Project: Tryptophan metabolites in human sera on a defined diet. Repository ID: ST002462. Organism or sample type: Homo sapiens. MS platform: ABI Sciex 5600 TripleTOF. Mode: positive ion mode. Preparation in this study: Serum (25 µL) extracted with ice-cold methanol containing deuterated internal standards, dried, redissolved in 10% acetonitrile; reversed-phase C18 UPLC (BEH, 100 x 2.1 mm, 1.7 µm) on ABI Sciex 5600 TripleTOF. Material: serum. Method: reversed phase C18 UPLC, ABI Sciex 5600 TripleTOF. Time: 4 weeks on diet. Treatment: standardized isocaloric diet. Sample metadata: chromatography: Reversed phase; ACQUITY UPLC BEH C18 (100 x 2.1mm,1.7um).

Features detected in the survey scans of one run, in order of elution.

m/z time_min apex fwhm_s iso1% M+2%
344.284 10.77 1.1e2 25 - -
251.192 10.77 1.0e2 23 - -
316.179 10.77 7.9e1 30 - -
369.170 10.81 6.7e2 7 - -
135.093 10.81 5.1e2 11 - -
153.106 10.81 4.8e2 16 - -
107.094 10.81 4.4e2 11 - -
331.309 10.85 1.3e2 25 - -
347.297 10.89 6.9e2 25 - -
210.133 10.89 5.5e2 34 - -
170.136 10.89 3.4e2 12 - -
267.189 10.89 2.8e2 51 - -
181.142 10.89 2.0e2 9 - -
329.236 10.96 6.0e2 9 - -
279.191 10.96 6.0e2 37 - -
373.266 10.96 4.8e2 16 - -
299.176 10.96 3.0e2 51 - -
382.271 10.96 2.8e2 12 - -
413.319 10.96 2.6e2 16 - -
237.137 10.96 2.5e2 25 - -
72.942 10.96 1.7e2 46 - -
213.136 10.96 1.6e2 34 - -
70.996 10.96 1.4e2 44 - -
203.075 10.96 1.3e2 64 - -
53.847 10.96 9.8e1 32 - -
165.107 10.96 7.0e1 32 - -
215.152 11.00 8.9e2 14 - -
89.947 11.00 5.9e2 44 - -
126.973 11.00 5.1e2 23 - -
336.170 11.00 3.2e2 14 - -
141.972 11.00 2.4e2 44 - -
222.171 11.00 1.9e2 21 - -
156.124 11.00 1.9e2 18 - -
187.079 11.00 1.9e2 41 - -
293.207 11.00 1.8e2 14 - -
385.354 11.00 1.5e2 14 - -
157.982 11.00 1.3e2 23 - -
123.066 11.00 1.3e2 37 - -
419.368 11.00 1.2e2 12 - -
199.154 11.04 8.7e2 14 - -
229.169 11.04 5.9e2 21 - -
319.187 11.04 4.6e2 14 - -
249.140 11.04 3.0e2 14 - -
371.360 11.04 2.2e2 16 - -
353.361 11.04 1.8e2 25 - -
254.204 11.04 1.1e2 30 - -
395.376 11.04 1.1e2 16 - -
94.073 11.04 1.1e2 37 - -
113.045 11.04 8.7e1 18 - -
235.124 11.04 7.1e1 16 - -
383.253 11.08 4.3e2 34 - -
296.294 11.12 9.4e2 11 - -
250.207 11.12 8.9e2 14 - -
155.122 11.12 7.5e2 21 - -
194.137 11.12 4.8e2 41 - -
188.148 11.12 4.7e2 11 - -
195.933 11.12 3.4e2 34 - -
340.192 11.12 3.1e2 11 - -
205.108 11.12 2.8e2 46 - -
249.177 11.12 2.7e2 18 - -
135.130 11.12 2.3e2 18 - -
142.136 11.12 1.9e2 23 - -
195.140 11.12 1.2e2 30 - -
85.947 11.12 1.2e2 175 - -
140.106 11.12 1.1e2 32 - -
110.970 11.12 1.1e2 32 - -
309.242 11.12 1.0e2 18 - -
97.109 11.12 1.0e2 11 - -
119.097 11.12 9.3e1 14 - -
325.287 11.12 9.0e1 18 - -
158.133 11.12 9.0e1 25 - -
100.084 11.12 8.4e1 21 - -
301.111 11.12 8.2e1 30 - -
145.944 11.16 5.1e2 30 - -
244.189 11.16 4.5e2 9 - -
185.135 11.16 4.3e2 11 - -
153.142 11.16 3.7e2 23 - -
136.075 11.16 2.8e2 37 - -
173.097 11.16 2.8e2 41 - -
172.996 11.16 2.8e2 14 - -
100.965 11.16 2.8e2 46 - -
99.977 11.16 2.4e2 30 - -
426.306 11.16 2.3e2 18 - -
156.981 11.16 2.3e2 21 - -
107.095 11.16 2.2e2 9 - -
190.954 11.16 2.2e2 44 - -
103.964 11.16 2.0e2 21 - -
234.009 11.16 1.9e2 23 - -
129.080 11.16 1.9e2 21 - -
234.119 11.16 1.8e2 34 - -
295.187 11.16 1.5e2 23 - -
447.348 11.16 1.5e2 14 - -
99.957 11.16 1.4e2 9 - -
141.004 11.16 1.3e2 11 - -
84.050 11.16 1.1e2 85 - -
421.358 11.19 4.1e2 14 - -
223.194 11.19 4.0e2 9 - -
354.233 11.19 1.9e2 14 - -
353.291 11.19 1.5e2 14 - -
142.979 11.19 1.2e2 51 - -
